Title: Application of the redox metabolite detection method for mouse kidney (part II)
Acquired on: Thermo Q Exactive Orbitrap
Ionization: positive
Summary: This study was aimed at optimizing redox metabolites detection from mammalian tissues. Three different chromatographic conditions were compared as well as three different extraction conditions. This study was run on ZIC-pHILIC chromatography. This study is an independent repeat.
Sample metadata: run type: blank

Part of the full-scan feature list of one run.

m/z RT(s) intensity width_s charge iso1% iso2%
657.256 459 4.0e6 49 - - -
317.154 459 2.3e6 57 1 12 -
445.667 459 1.3e6 37 1 28 -
103.087 459 1.0e6 63 - - -
88.075 459 7.9e5 13 - - -
212.118 459 6.9e5 35 - - -
339.621 461 2.0e6 52 2 31 -
461.139 461 2.0e6 53 - - -
551.211 461 1.6e6 44 - - -
226.107 461 1.1e6 43 - - -
235.080 461 1.1e6 59 - - -
212.076 461 8.9e5 40 - - -
90.091 462 1.3e6 274 - - -
656.755 462 1.3e6 40 - - -
212.179 462 1.2e6 9 - - -
213.094 464 2.9e6 63 - - -
88.076 464 1.0e6 25 - - -
212.081 467 2.6e6 53 - - -
212.175 467 1.1e6 12 - - -
104.074 467 7.7e5 31 - - -
178.107 467 6.1e5 41 - - -
74.096 471 5.8e6 19 - - -
867.341 471 2.8e6 50 - - -
658.250 471 2.4e6 44 - - -
869.339 471 7.4e5 50 1 40 -
282.600 471 6.2e5 38 - - -
445.165 473 1.6e7 55 1 16 -
656.253 473 1.5e7 50 - - -
550.709 473 3.4e6 44 1 36 -
336.612 473 6.6e5 31 - - -
212.095 474 8.3e8 57 1 7 4
423.183 474 2.1e7 56 1 17 9
316.162 474 6.0e6 57 1 14 -
270.148 474 5.2e6 49 1 12 5
285.184 474 1.2e6 38 - - -
236.072 474 7.0e5 66 - - -
456.156 476 7.0e5 15 - - -
212.091 477 8.0e6 13 - - -
868.344 477 1.1e6 44 - - -
547.701 477 7.0e5 35 - - -
552.210 477 6.0e5 43 - - -
250.051 483 2.6e6 59 1 8 12
104.071 484 1.0e8 24 1 4 -
74.096 484 6.6e6 178 - - -
207.159 484 1.3e6 201 - - -
359.122 484 6.9e5 22 - - -
236.222 486 9.3e5 197 - - -
104.071 489 8.0e7 7 - - -
139.050 490 1.9e6 40 - - -
176.092 490 6.2e5 34 - - -
520.486 492 6.9e5 84 1 30 -
212.095 498 1.5e8 6 1 7 5
171.113 498 8.2e6 6 - - -
234.077 498 7.2e6 6 - - -
194.085 498 4.1e6 6 - - -
239.139 498 3.5e6 6 - - -
171.149 498 3.2e6 462 - - -
270.148 498 1.8e6 6 - - -
111.092 498 1.7e6 6 - - -
194.118 498 1.7e6 25 - - -
219.195 498 1.5e6 210 1 14 -
354.285 498 1.3e6 119 1 19 -
505.450 498 1.2e6 158 - - -
139.123 498 1.0e6 6 - - -
248.113 498 7.6e5 202 1 13 -
399.251 498 7.4e5 21 - - -
284.197 498 6.8e5 6 - - -
170.129 498 6.4e5 99 - - -
128.954 502 1.2e6 129 - - -
130.159 567 2.0e6 275 - - -
311.164 588 6.0e5 270 - - -
544.458 632 6.7e5 183 1 32 -
142.939 637 1.2e6 31 - - -
262.888 637 7.2e5 22 - - -
171.149 687 2.3e6 131 - - -
332.331 702 7.9e5 174 1 26 -
128.953 711 9.6e5 146 - - -
212.095 787 5.6e6 9 1 8 4
276.196 893 1.4e6 430 1 21 -
228.196 893 7.4e5 366 - - -
172.133 905 6.8e5 268 1 11 -
202.180 965 9.4e5 120 1 13 -
171.149 976 2.1e6 58 - - -
171.149 1021 2.1e6 37 - - -
171.149 1071 1.9e6 12 - - -
171.149 1157 2.0e6 151 - - -
128.953 1229 1.4e6 45 - - -
128.953 1256 2.4e6 27 - - -
